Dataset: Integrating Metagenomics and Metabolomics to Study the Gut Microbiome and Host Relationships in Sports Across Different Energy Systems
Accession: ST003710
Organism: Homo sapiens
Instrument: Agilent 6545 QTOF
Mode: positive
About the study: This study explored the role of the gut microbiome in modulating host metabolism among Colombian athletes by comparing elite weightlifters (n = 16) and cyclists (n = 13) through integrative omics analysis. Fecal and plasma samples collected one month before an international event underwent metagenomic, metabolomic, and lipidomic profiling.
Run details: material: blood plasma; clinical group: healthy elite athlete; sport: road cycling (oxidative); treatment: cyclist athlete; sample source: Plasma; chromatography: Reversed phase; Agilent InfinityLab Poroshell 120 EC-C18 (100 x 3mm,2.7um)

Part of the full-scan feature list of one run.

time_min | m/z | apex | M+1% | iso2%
9.96 | 104.062 | 5.7e3 | - | -
9.96 | 147.066 | 5.7e3 | - | -
9.96 | 103.054 | 5.3e3 | - | -
9.96 | 184.073 | 4.8e3 | - | -
9.96 | 295.118 | 4.6e3 | - | -
9.96 | 133.065 | 4.5e3 | - | -
9.96 | 117.070 | 4.4e3 | - | -
9.96 | 77.039 | 4.3e3 | - | -
9.96 | 111.044 | 3.9e3 | - | -
9.96 | 263.128 | 3.7e3 | - | -
9.96 | 397.202 | 3.5e3 | - | -
9.96 | 446.254 | 3.4e3 | 20 | -
9.96 | 91.054 | 3.3e3 | - | -
9.96 | 460.270 | 2.6e3 | - | -
9.96 | 69.034 | 1.9e3 | - | -
9.97 | 441.210 | 1.7e3 | - | -
9.97 | 207.138 | 1.6e3 | - | -
9.97 | 277.251 | 1.4e3 | - | -
9.99 | 177.128 | 8.3e3 | 19 | -
9.99 | 135.044 | 4.6e3 | - | -
9.99 | 149.060 | 3.7e3 | - | -
9.99 | 273.111 | 2.9e3 | - | -
9.99 | 195.065 | 1.6e3 | - | -
9.99 | 1078.940 | 1.4e3 | - | -
9.99 | 149.133 | 1.4e3 | - | -
10.01 | 165.055 | 1.7e3 | - | -
10.01 | 121.101 | 1.6e3 | - | -
10.01 | 1087.441 | 1.3e3 | - | -
10.01 | 1079.382 | 1.3e3 | - | -
10.02 | 121.039 | 1.4e3 | - | -
10.04 | 121.028 | 4.3e3 | - | -
10.04 | 123.081 | 1.2e3 | - | -
10.05 | 106.086 | 8.1e3 | - | -
10.05 | 167.070 | 6.0e3 | - | -
10.05 | 310.236 | 5.1e3 | - | -
10.05 | 243.139 | 2.5e3 | - | -
10.05 | 201.128 | 2.3e3 | - | -
10.05 | 227.201 | 1.8e3 | - | -
10.05 | 1079.130 | 1.6e3 | - | -
10.05 | 95.049 | 1.4e3 | - | -
